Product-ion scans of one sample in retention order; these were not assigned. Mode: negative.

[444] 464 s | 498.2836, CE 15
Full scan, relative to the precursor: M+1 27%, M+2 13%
• 124.008 1
• 439.465 1
• 498.284 100

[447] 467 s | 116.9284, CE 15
• 67.973 18
• 99.926 100
• 100.077 18
• 100.925 19
• 100.936 5
• 116.928 42

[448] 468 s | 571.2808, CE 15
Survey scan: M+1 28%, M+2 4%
• 72.994 4
• 78.958 8
• 96.964 2
• 152.996 37
• 185.126 2
• 191.037 2
• 223.005 2
• 241.008 5
• 241.015 9
• 255.232 100
• 255.751 2
• 256.234 19
• 261.113 3
• 279.230 4
• 297.042 3
• 303.146 2
• 315.046 3
• 327.223 4
• 333.055 3
• 337.199 3
• 345.022 3
• 347.099 3
• 375.006 2
• 382.125 2
• 391.220 5
• 410.295 4
• 443.107 2
• 486.058 2
• 488.056 3
• 561.601 3
• 571.282 65

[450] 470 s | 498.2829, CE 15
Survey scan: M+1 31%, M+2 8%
• 65.914 1
• 124.008 2
• 439.321 1
• 455.308 1
• 455.344 1
• 483.305 1
• 498.282 100

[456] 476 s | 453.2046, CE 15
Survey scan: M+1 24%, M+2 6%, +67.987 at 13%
• 111.013 37
• 121.029 26
• 136.991 31
• 160.039 45
• 202.050 46
• 218.083 27
• 223.088 60
• 231.026 73
• 242.853 79
• 246.031 43
• 253.217 31
• 253.723 35
• 255.069 46
• 263.068 57
• 267.052 51
• 275.130 32
• 285.111 43
• 287.137 30
• 291.193 32
• 293.065 39
• 309.026 44
• 336.717 70
• 344.150 35
• 346.118 38
• 385.221 30
• 387.214 29
• 388.152 35
• 394.791 29
• 409.238 37
• 410.268 30
• 411.133 48
• 411.241 90
• 416.813 30
• 425.306 100
• 434.144 65
• 437.071 32

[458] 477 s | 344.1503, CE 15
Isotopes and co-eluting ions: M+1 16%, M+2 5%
• 79.957 4
• 80.965 1
• 94.089 1
• 106.981 3
• 108.978 1
• 124.007 2
• 177.125 1
• 189.056 1
• 191.071 1
• 193.085 1
• 193.159 3
• 194.162 1
• 257.723 1
• 283.005 1
• 287.069 1
• 287.081 1
• 325.210 1
• 344.150 100

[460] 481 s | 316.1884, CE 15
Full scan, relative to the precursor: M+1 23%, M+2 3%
• 106.980 50
• 116.930 29
• 122.059 65
• 136.039 26
• 149.956 26
• 155.082 57
• 161.095 28
• 169.879 26
• 174.127 31
• 187.124 29
• 194.008 28
• 211.134 26
• 216.211 53
• 239.057 100
• 240.053 90
• 241.086 31
• 251.131 83
• 276.211 50
• 280.233 86
• 297.245 31

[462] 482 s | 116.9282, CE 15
• 50.921 5
• 58.941 8
• 58.945 6
• 68.888 6
• 70.928 8
• 84.045 5
• 85.935 6
• 91.056 12
• 92.075 11
• 94.010 11
• 94.032 6
• 96.054 6
• 96.931 8
• 98.920 4
• 99.005 4
• 99.925 100
• 100.926 4
• 101.128 4
• 101.892 3
• 101.920 7
• 103.042 5
• 106.914 5
• 108.872 10
• 116.928 40

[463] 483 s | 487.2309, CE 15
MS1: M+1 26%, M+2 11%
• 96.960 11
• 98.956 1
• 135.052 1
• 161.004 1
• 173.081 1
• 290.820 1
• 344.150 1
• 352.091 1
• 378.269 1
• 428.919 1
• 457.701 1
• 463.050 1
• 487.230 100

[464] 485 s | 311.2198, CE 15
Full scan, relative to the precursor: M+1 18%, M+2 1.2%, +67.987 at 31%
• 113.098 25
• 125.099 23
• 133.071 29
• 138.986 24
• 139.110 33
• 146.958 32
• 166.127 54
• 171.104 59
• 179.146 51
• 181.054 16
• 183.010 19
• 183.015 83
• 184.015 16
• 185.118 14
• 191.016 23
• 197.027 100
• 197.854 14
• 199.949 20
• 200.982 15
• 213.039 22
• 214.050 20
• 224.051 24
• 240.082 15
• 241.176 24
• 251.205 20
• 274.183 47
• 285.066 24
• 293.212 15
• 295.228 16
• 297.245 34

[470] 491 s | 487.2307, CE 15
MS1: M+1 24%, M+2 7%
• 96.960 7
• 97.959 1
• 239.090 1
• 444.453 1
• 487.230 100

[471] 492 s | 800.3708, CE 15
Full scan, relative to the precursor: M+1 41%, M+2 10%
• 152.995 29
• 153.001 5
• 188.105 14
• 210.915 5
• 254.919 4
• 279.228 17
• 279.237 10
• 297.150 6
• 324.131 5
• 360.147 5
• 381.998 5
• 417.010 6
• 424.995 4
• 433.233 15
• 476.279 10
• 477.273 5
• 487.230 7
• 503.726 6
• 510.476 8
• 518.276 5
• 529.008 5
• 552.257 4
• 563.540 4
• 575.094 5
• 588.058 4
• 595.187 5
• 603.244 5
• 624.265 4
• 625.807 11
• 637.708 8
• 651.115 4
• 657.361 6
• 676.294 8
• 713.667 6
• 756.359 5
• 800.374 100

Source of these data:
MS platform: Waters SYNAPT G2-S
